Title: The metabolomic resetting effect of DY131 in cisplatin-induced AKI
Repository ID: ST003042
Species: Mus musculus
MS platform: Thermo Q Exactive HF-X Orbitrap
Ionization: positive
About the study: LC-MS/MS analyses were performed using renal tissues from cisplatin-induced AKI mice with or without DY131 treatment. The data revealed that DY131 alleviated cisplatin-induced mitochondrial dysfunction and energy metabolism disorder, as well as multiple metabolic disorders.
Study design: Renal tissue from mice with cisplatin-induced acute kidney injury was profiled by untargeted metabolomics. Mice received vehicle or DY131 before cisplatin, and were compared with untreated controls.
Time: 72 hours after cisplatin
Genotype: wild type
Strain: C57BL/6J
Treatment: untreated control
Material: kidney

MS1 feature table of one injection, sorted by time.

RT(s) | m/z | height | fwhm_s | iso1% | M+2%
360 | 200.1 | 8.5e4 | 6 | - | -
360 | 288.2 | 4.7e4 | 19 | - | -
360 | 139.1 | 4.7e4 | 26 | - | -
360 | 108.1 | 4.2e4 | 26 | - | -
360 | 219.1 | 3.5e4 | 5 | - | -
360 | 149.1 | 3.3e4 | 26 | - | -
360 | 322.2 | 1.6e4 | 10 | - | -
360 | 296.1 | 1.3e4 | 6 | - | -
361 | 145.0 | 3.1e5 | 62 | - | -
361 | 141.1 | 2.3e5 | 26 | - | -
361 | 98.1 | 7.4e4 | 27 | - | -
361 | 238.2 | 1.9e4 | 11 | - | -
362 | 182.0 | 8.8e4 | 26 | - | -
362 | 301.1 | 5.2e4 | 8 | - | -
363 | 360.2 | 1.7e5 | 7 | - | -
363 | 236.1 | 1.2e5 | 5 | - | -
363 | 223.0 | 1.2e5 | 8 | 25 | -
363 | 157.1 | 9.0e4 | 24 | - | -
363 | 273.1 | 5.2e4 | 4 | - | -
363 | 190.1 | 3.9e4 | 8 | - | -
363 | 218.1 | 3.6e4 | 6 | - | -
363 | 402.1 | 2.7e4 | 5 | - | -
363 | 310.1 | 2.5e4 | 20 | - | -
363 | 308.2 | 1.6e4 | 10 | - | -
363 | 303.2 | 1.3e4 | 6 | - | -
364 | 92.0 | 1.9e5 | 4 | - | -
364 | 248.1 | 1.1e5 | 6 | - | -
364 | 337.1 | 9.1e4 | 4 | - | -
364 | 315.2 | 6.0e4 | 4 | - | -
364 | 194.2 | 5.6e4 | 23 | - | -
364 | 312.1 | 4.4e4 | 5 | - | -
364 | 159.1 | 3.9e4 | 17 | - | -
364 | 279.0 | 3.2e4 | 6 | - | -
364 | 183.1 | 2.4e4 | 16 | - | -
364 | 240.1 | 1.8e4 | 8 | - | -
364 | 407.2 | 1.4e4 | 5 | - | -
365 | 300.1 | 6.4e4 | 4 | - | -
365 | 347.1 | 1.2e4 | 12 | - | -
366 | 260.1 | 2.5e5 | 3 | - | -
366 | 215.1 | 2.1e5 | 6 | - | -
366 | 208.2 | 2.0e5 | 12 | - | -
366 | 226.2 | 1.0e5 | 21 | - | -
366 | 207.1 | 9.0e4 | 4 | - | -
366 | 234.1 | 7.7e4 | 11 | - | -
366 | 243.1 | 7.3e4 | 5 | - | -
366 | 250.1 | 2.9e4 | 10 | - | -
367 | 131.0 | 2.5e5 | 7 | - | -
367 | 99.1 | 2.2e5 | 29 | - | -
367 | 86.1 | 1.6e5 | 6 | - | -
367 | 257.1 | 1.4e5 | 3 | - | -
367 | 142.1 | 7.4e4 | 6 | - | -
367 | 153.1 | 7.1e4 | 10 | - | -
367 | 246.1 | 5.9e4 | 7 | - | -
367 | 138.1 | 5.9e4 | 5 | - | -
367 | 359.1 | 4.9e4 | 5 | - | -
367 | 81.0 | 4.7e4 | 9 | - | -
367 | 200.1 | 3.9e4 | 4 | - | -
368 | 192.1 | 3.3e5 | 6 | - | -
368 | 173.1 | 1.6e5 | 4 | - | -
370 | 280.0 | 1.5e5 | 4 | - | -
371 | 175.0 | 2.2e5 | 5 | - | -
372 | 517.0 | 2.0e5 | 4 | - | -
372 | 203.0 | 1.8e5 | 7 | - | -
372 | 94.1 | 5.9e4 | 59 | - | -
373 | 125.0 | 3.3e5 | 5 | - | -
373 | 422.9 | 3.2e5 | 5 | - | -
373 | 504.9 | 2.5e5 | 4 | - | -
373 | 295.0 | 1.7e5 | 6 | - | -
373 | 340.9 | 3.3e5 | 3 | - | -
373 | 446.8 | 2.7e5 | 5 | - | -
373 | 380.9 | 2.3e5 | 3 | - | -
373 | 241.0 | 1.5e5 | 4 | - | -
377 | 198.1 | 3.3e5 | 5 | - | -
377 | 230.1 | 1.6e5 | 4 | - | -
377 | 220.1 | 6.5e4 | 4 | - | -
378 | 241.2 | 7.0e4 | 7 | - | -
378 | 234.1 | 6.8e4 | 4 | - | -
379 | 190.1 | 1.9e5 | 5 | - | -
379 | 126.1 | 1.4e5 | 23 | - | -
379 | 108.0 | 1.0e5 | 10 | - | -
379 | 192.1 | 8.9e4 | 9 | - | -
379 | 160.1 | 7.3e4 | 7 | - | -
379 | 159.1 | 4.8e4 | 24 | - | -
379 | 310.1 | 3.7e4 | 5 | - | -
380 | 175.1 | 3.4e5 | 4 | - | -
380 | 86.1 | 1.8e5 | 5 | - | -
380 | 288.1 | 1.8e5 | 4 | - | -
380 | 141.1 | 1.8e5 | 23 | - | -
380 | 109.1 | 6.4e4 | 27 | - | -
380 | 155.1 | 6.1e4 | 25 | - | -
380 | 237.2 | 5.6e4 | 6 | - | -
380 | 98.1 | 5.2e4 | 29 | - | -
380 | 143.1 | 4.6e4 | 4 | - | -
381 | 87.1 | 2.2e5 | 9 | - | -
381 | 165.0 | 1.8e5 | 9 | - | -
381 | 234.1 | 8.7e4 | 7 | - | -
381 | 140.1 | 5.3e4 | 6 | - | -
381 | 74.1 | 5.1e4 | 14 | - | -
381 | 201.1 | 4.4e4 | 4 | - | -
382 | 83.1 | 3.3e5 | 26 | - | -
382 | 362.2 | 9.8e4 | 5 | - | -
382 | 274.2 | 3.7e4 | 11 | - | -
383 | 199.1 | 3.3e5 | 4 | - | -
383 | 433.1 | 1.5e4 | 8 | - | -
384 | 197.1 | 1.4e5 | 8 | - | -
384 | 267.1 | 4.1e4 | 6 | - | -
384 | 250.1 | 3.5e4 | 7 | - | -
384 | 298.1 | 2.3e4 | 11 | - | -
384 | 285.2 | 2.1e4 | 6 | - | -
384 | 202.0 | 2.0e4 | 7 | - | -
385 | 278.1 | 2.9e5 | 5 | - | -
385 | 508.3 | 2.7e5 | 4 | - | -
385 | 156.1 | 1.5e5 | 5 | - | -
385 | 243.1 | 1.1e5 | 6 | - | -
385 | 294.0 | 1.0e5 | 5 | - | -
385 | 139.0 | 8.5e4 | 7 | - | -
385 | 134.1 | 7.0e4 | 7 | - | -
385 | 121.1 | 6.4e4 | 9 | - | -
385 | 367.1 | 6.1e4 | 4 | - | -
385 | 223.0 | 5.1e4 | 7 | - | -
385 | 213.1 | 4.6e4 | 15 | - | -
385 | 238.1 | 4.2e4 | 7 | - | -
385 | 183.1 | 4.1e4 | 10 | - | -
385 | 178.1 | 3.5e4 | 8 | - | -
385 | 82.0 | 3.1e4 | 9 | - | -
385 | 107.1 | 2.5e4 | 10 | - | -
385 | 180.1 | 2.4e4 | 17 | - | -
385 | 210.1 | 2.1e4 | 11 | - | -
385 | 221.1 | 1.8e4 | 9 | - | -
385 | 211.1 | 1.7e4 | 11 | - | -
385 | 73.1 | 1.5e4 | 9 | - | -
385 | 196.1 | 1.3e4 | 9 | - | -
386 | 168.1 | 1.6e5 | 7 | - | -
386 | 182.1 | 1.3e5 | 9 | - | -
386 | 302.1 | 6.7e4 | 4 | - | -
386 | 143.1 | 6.4e4 | 6 | - | -
386 | 386.1 | 3.0e4 | 22 | - | -
387 | 246.1 | 2.9e5 | 8 | - | -
387 | 365.1 | 1.4e5 | 4 | - | -
387 | 152.1 | 6.9e4 | 26 | - | -
387 | 314.2 | 6.5e4 | 3 | - | -
387 | 72.0 | 3.4e4 | 6 | - | -
387 | 536.2 | 2.0e4 | 9 | - | -
388 | 279.0 | 2.9e5 | 4 | 17 | 10
388 | 204.0 | 8.3e4 | 5 | - | -
388 | 384.1 | 2.0e4 | 10 | - | -
388 | 323.1 | 1.8e4 | 7 | - | -
389 | 214.0 | 6.6e4 | 8 | - | -
389 | 150.0 | 5.6e4 | 6 | - | -
389 | 215.1 | 5.3e4 | 3 | - | -
389 | 344.1 | 1.8e4 | 10 | - | -
390 | 406.1 | 3.2e5 | 4 | - | -
390 | 160.1 | 2.2e5 | 4 | - | -
390 | 116.1 | 1.4e5 | 31 | - | -
390 | 422.1 | 1.4e5 | 4 | - | -
390 | 260.1 | 1.2e5 | 8 | - | -
390 | 188.0 | 5.8e4 | 5 | - | -
390 | 275.1 | 4.5e4 | 4 | - | -
390 | 297.1 | 2.7e4 | 5 | - | -
390 | 366.1 | 2.3e4 | 7 | - | -
390 | 210.2 | 1.2e4 | 4 | - | -
391 | 166.1 | 3.2e5 | 7 | - | -
391 | 206.1 | 1.4e5 | 5 | - | -
391 | 226.2 | 9.4e4 | 19 | - | -
391 | 157.1 | 9.3e4 | 24 | - | -
391 | 284.1 | 3.4e4 | 7 | - | -
391 | 250.1 | 2.9e4 | 4 | - | -
392 | 234.1 | 8.6e4 | 12 | - | -
392 | 225.2 | 6.2e4 | 17 | - | -
392 | 80.0 | 4.9e4 | 17 | - | -
392 | 240.1 | 3.5e4 | 4 | - | -
393 | 112.1 | 2.3e5 | 8 | - | -
393 | 359.1 | 1.7e5 | 14 | - | -
393 | 237.2 | 6.3e4 | 13 | - | -
393 | 288.2 | 6.1e4 | 21 | - | -
393 | 310.1 | 5.8e4 | 9 | - | -
393 | 391.1 | 4.5e4 | 7 | - | -
393 | 292.1 | 2.7e4 | 5 | - | -
394 | 276.2 | 3.4e5 | 5 | - | -
394 | 258.1 | 2.5e5 | 4 | - | -
394 | 231.2 | 2.3e5 | 6 | - | -
394 | 115.1 | 9.2e4 | 26 | - | -
394 | 332.1 | 4.0e4 | 5 | - | -
394 | 337.1 | 3.4e4 | 11 | - | -
395 | 203.1 | 1.8e5 | 5 | - | -
395 | 214.1 | 1.3e5 | 11 | - | -
395 | 207.0 | 9.6e4 | 7 | - | -
395 | 213.1 | 8.5e4 | 7 | - | -
395 | 273.1 | 6.8e4 | 5 | - | -
395 | 189.1 | 4.4e4 | 12 | - | -
395 | 108.1 | 3.7e4 | 9 | - | -
396 | 145.1 | 2.4e5 | 4 | - | -
396 | 151.0 | 1.0e5 | 7 | - | -
396 | 89.1 | 7.0e4 | 34 | - | -
396 | 194.1 | 5.8e4 | 28 | - | -
396 | 239.1 | 5.4e4 | 9 | - | -
396 | 331.1 | 4.5e4 | 7 | - | -
396 | 271.1 | 4.4e4 | 13 | - | -
396 | 178.1 | 3.8e4 | 11 | - | -
397 | 113.1 | 8.0e4 | 26 | - | -
397 | 140.1 | 6.6e4 | 12 | - | -
397 | 143.1 | 6.6e4 | 12 | - | -
397 | 430.2 | 5.6e4 | 22 | - | -
397 | 167.1 | 5.2e4 | 21 | - | -
397 | 419.3 | 4.6e4 | 12 | - | -
397 | 353.1 | 4.4e4 | 6 | - | -
398 | 243.1 | 1.2e5 | 6 | - | -
398 | 139.1 | 5.7e4 | 11 | - | -
399 | 228.1 | 2.9e5 | 13 | - | -
399 | 314.2 | 1.3e5 | 6 | - | -
399 | 237.2 | 6.1e4 | 8 | - | -
399 | 270.1 | 5.3e4 | 8 | - | -
399 | 150.0 | 3.5e4 | 4 | - | -
399 | 365.1 | 2.7e4 | 4 | - | -
400 | 262.1 | 2.5e5 | 7 | - | -
400 | 205.1 | 2.1e5 | 7 | - | -
400 | 247.1 | 1.8e5 | 8 | - | -
400 | 187.1 | 1.2e5 | 6 | - | -
400 | 177.0 | 7.8e4 | 7 | - | -
400 | 375.1 | 7.2e4 | 9 | - | -
400 | 212.0 | 5.2e4 | 7 | - | -
400 | 363.1 | 4.1e4 | 5 | - | -
400 | 446.1 | 3.4e4 | 11 | - | -
400 | 142.1 | 3.2e4 | 5 | - | -
401 | 341.1 | 2.8e5 | 6 | 13 | -
401 | 302.2 | 2.0e5 | 4 | - | -
401 | 200.1 | 1.4e5 | 8 | - | -
401 | 234.1 | 9.2e4 | 5 | - | -
401 | 225.2 | 7.5e4 | 9 | - | -
401 | 288.3 | 6.0e4 | 5 | - | -
401 | 215.1 | 4.0e4 | 5 | - | -
402 | 252.1 | 3.4e5 | 4 | - | -
402 | 218.1 | 3.3e5 | 4 | - | -
402 | 175.1 | 2.6e5 | 4 | - | -
402 | 97.1 | 1.5e5 | 29 | - | -
402 | 202.1 | 7.1e4 | 5 | - | -
403 | 209.2 | 4.3e4 | 12 | - | -
403 | 186.1 | 1.4e5 | 5 | - | -
403 | 127.1 | 8.2e4 | 5 | - | -
403 | 153.1 | 8.1e4 | 30 | - | -
406 | 86.1 | 3.4e5 | 3 | - | -
406 | 240.1 | 2.7e5 | 5 | - | -
407 | 86.1 | 3.3e5 | 6 | - | -
407 | 140.0 | 2.1e5 | 7 | - | -
409 | 165.1 | 2.0e5 | 72 | - | -
409 | 225.2 | 1.5e5 | 4 | - | -
410 | 118.1 | 3.1e5 | 39 | - | -
410 | 208.2 | 2.6e5 | 43 | - | -
410 | 95.1 | 1.1e5 | 25 | - | -
411 | 334.2 | 3.2e5 | 4 | - | -
411 | 371.1 | 2.5e5 | 5 | - | -
411 | 212.0 | 1.6e5 | 3 | - | -
411 | 269.1 | 1.2e5 | 6 | - | -
412 | 168.1 | 1.3e5 | 5 | - | -
412 | 234.1 | 1.0e5 | 17 | - | -
412 | 270.2 | 7.4e4 | 5 | - | -
412 | 329.1 | 7.1e4 | 4 | - | -
413 | 175.1 | 2.4e5 | 4 | - | -
413 | 225.2 | 1.7e5 | 35 | - | -
413 | 91.1 | 1.4e5 | 9 | - | -
413 | 213.1 | 1.2e5 | 11 | - | -
413 | 273.2 | 1.0e5 | 4 | - | -
413 | 254.0 | 2.2e5 | 4 | - | -
413 | 173.0 | 2.1e5 | 5 | - | -
413 | 470.1 | 1.8e5 | 4 | - | -
413 | 275.1 | 1.5e5 | 5 | - | -
413 | 265.1 | 8.8e4 | 4 | - | -
413 | 115.1 | 7.8e4 | 17 | - | -
413 | 350.1 | 6.0e4 | 4 | - | -
413 | 272.1 | 5.9e4 | 5 | - | -
414 | 113.1 | 2.2e5 | 7 | - | -
414 | 361.2 | 1.3e5 | 8 | - | -
414 | 303.2 | 1.0e5 | 6 | - | -
414 | 453.1 | 9.0e4 | 4 | - | -
414 | 215.2 | 5.9e4 | 6 | - | -
415 | 232.1 | 1.9e5 | 6 | - | -
415 | 186.1 | 1.8e5 | 6 | - | -
415 | 153.1 | 7.4e4 | 7 | - | -
415 | 201.0 | 5.8e4 | 4 | - | -
415 | 338.1 | 5.3e4 | 5 | - | -
416 | 212.1 | 4.5e4 | 16 | - | -
417 | 230.1 | 2.1e5 | 5 | - | -
417 | 356.1 | 6.6e4 | 5 | - | -
417 | 246.1 | 6.0e4 | 16 | - | -
417 | 187.1 | 4.9e4 | 34 | - | -
417 | 310.2 | 3.4e4 | 9 | - | -
418 | 261.1 | 3.3e5 | 4 | - | -
418 | 317.1 | 1.4e5 | 5 | - | -
418 | 318.2 | 1.1e5 | 6 | - | -
418 | 80.0 | 8.5e4 | 9 | - | -
418 | 307.1 | 8.1e4 | 10 | - | -
418 | 357.2 | 5.6e4 | 8 | - | -
419 | 192.0 | 2.3e5 | 7 | - | -
419 | 348.1 | 2.2e5 | 5 | - | -
419 | 333.1 | 2.2e5 | 7 | - | -
419 | 89.1 | 1.6e5 | 5 | - | -
419 | 275.1 | 1.2e5 | 5 | - | -
419 | 617.1 | 9.7e4 | 4 | - | -
419 | 239.1 | 8.6e4 | 13 | - | -
419 | 194.1 | 7.5e4 | 15 | - | -
419 | 370.2 | 6.8e4 | 5 | - | -
419 | 300.2 | 6.8e4 | 10 | - | -
419 | 107.1 | 5.6e4 | 6 | - | -
420 | 148.6 | 3.2e5 | 5 | - | -
420 | 558.1 | 9.2e4 | 3 | - | -
420 | 325.1 | 7.7e4 | 10 | - | -
420 | 142.1 | 4.4e4 | 18 | - | -
420 | 83.8 | 3.7e4 | 8 | - | -
421 | 208.2 | 2.4e5 | 9 | - | -
421 | 365.1 | 1.4e5 | 8 | - | -
421 | 289.1 | 7.8e4 | 9 | - | -
421 | 381.1 | 7.6e4 | 8 | - | -
421 | 355.0 | 6.8e4 | 3 | - | -
422 | 485.1 | 1.7e5 | 3 | - | -
422 | 388.2 | 8.8e4 | 3 | - | -
423 | 343.2 | 1.6e5 | 9 | - | -
423 | 288.3 | 9.8e4 | 17 | - | -
423 | 256.3 | 6.3e4 | 32 | - | -
423 | 359.1 | 4.4e4 | 6 | - | -
423 | 375.1 | 4.3e4 | 3 | - | -
424 | 201.1 | 2.9e4 | 16 | - | -
425 | 334.2 | 2.8e5 | 4 | - | -
425 | 272.1 | 3.6e4 | 7 | - | -
425 | 358.1 | 2.3e5 | 4 | - | -
425 | 439.1 | 1.8e5 | 5 | - | -
425 | 314.2 | 1.4e5 | 6 | - | -
425 | 572.1 | 1.3e5 | 4 | - | -
425 | 275.1 | 1.2e5 | 8 | - | -
425 | 615.3 | 8.9e4 | 5 | - | -
425 | 200.1 | 3.9e4 | 8 | - | -
426 | 302.1 | 1.6e5 | 5 | - | -
426 | 283.1 | 9.5e4 | 9 | - | -
426 | 231.1 | 8.3e4 | 6 | - | -
426 | 370.1 | 4.7e4 | 3 | - | -
426 | 441.2 | 3.9e4 | 4 | - | -
426 | 274.1 | 3.5e4 | 9 | - | -
426 | 254.0 | 3.0e4 | 7 | - | -
426 | 401.2 | 2.4e4 | 6 | - | -
426 | 324.1 | 2.1e4 | 5 | - | -
427 | 361.2 | 3.1e5 | 4 | - | -
427 | 289.2 | 1.9e5 | 4 | - | -
427 | 327.1 | 3.4e4 | 9 | - | -
427 | 93.0 | 2.8e4 | 26 | - | -
427 | 81.0 | 2.0e4 | 17 | - | -
428 | 303.1 | 1.7e5 | 6 | - | -
428 | 317.2 | 5.7e4 | 7 | - | -
428 | 383.2 | 5.5e4 | 7 | - | -
429 | 320.1 | 2.8e5 | 4 | 22 | -
429 | 362.2 | 1.4e5 | 4 | - | -
429 | 457.1 | 1.0e5 | 6 | - | -
429 | 300.2 | 8.2e4 | 6 | - | -
429 | 347.2 | 7.8e4 | 4 | - | -
429 | 202.1 | 5.1e4 | 7 | - | -
429 | 214.1 | 3.0e4 | 14 | - | -
429 | 82.1 | 2.3e4 | 9 | - | -
429 | 278.0 | 2.3e4 | 9 | - | -
430 | 326.1 | 1.9e5 | 5 | - | -
430 | 299.1 | 1.4e5 | 5 | - | -
430 | 172.1 | 1.1e5 | 6 | - | -
430 | 218.1 | 6.8e4 | 6 | - | -
430 | 139.1 | 4.9e4 | 10 | - | -
430 | 236.1 | 4.0e4 | 20 | - | -
430 | 210.1 | 3.4e4 | 8 | - | -
431 | 116.1 | 3.0e5 | 10 | - | -
431 | 98.1 | 2.1e5 | 5 | - | -
431 | 320.2 | 1.3e5 | 4 | - | -
431 | 342.1 | 9.0e4 | 4 | - | -
431 | 263.1 | 8.7e4 | 5 | - | -
431 | 284.2 | 7.1e4 | 25 | - | -
431 | 618.1 | 5.1e4 | 5 | - | -
431 | 209.2 | 4.1e4 | 6 | - | -
432 | 286.1 | 3.1e5 | 15 | - | -
432 | 206.1 | 2.0e5 | 5 | - | -
432 | 492.0 | 1.5e5 | 5 | - | -
432 | 189.1 | 1.2e5 | 5 | - | -
432 | 288.2 | 9.9e4 | 4 | - | -
432 | 194.2 | 9.1e4 | 12 | - | -
432 | 310.2 | 3.8e4 | 9 | - | -
433 | 290.2 | 2.0e5 | 5 | - | -
433 | 95.1 | 8.8e4 | 211 | - | -
433 | 266.1 | 8.0e4 | 6 | 22 | -
433 | 319.2 | 6.4e4 | 4 | - | -
433 | 510.0 | 6.3e4 | 5 | - | -
433 | 354.2 | 3.5e4 | 15 | - | -
433 | 119.1 | 1.8e4 | 13 | - | -
434 | 332.2 | 3.9e4 | 6 | - | -
434 | 197.1 | 2.8e4 | 17 | - | -
434 | 430.1 | 1.7e4 | 5 | - | -
435 | 318.2 | 1.1e5 | 4 | - | -
435 | 109.1 | 1.0e5 | 82 | - | -
435 | 270.1 | 5.9e4 | 7 | - | -
435 | 232.1 | 5.2e4 | 9 | - | -
435 | 408.1 | 4.1e4 | 7 | - | -
436 | 97.1 | 3.0e5 | 26 | - | -
436 | 545.1 | 1.3e5 | 3 | - | -
436 | 273.2 | 9.5e4 | 6 | - | -
436 | 839.1 | 9.2e4 | 7 | 35 | -
436 | 213.1 | 7.4e4 | 15 | - | -
436 | 783.2 | 4.0e4 | 4 | - | -
436 | 316.1 | 3.6e4 | 7 | - | -
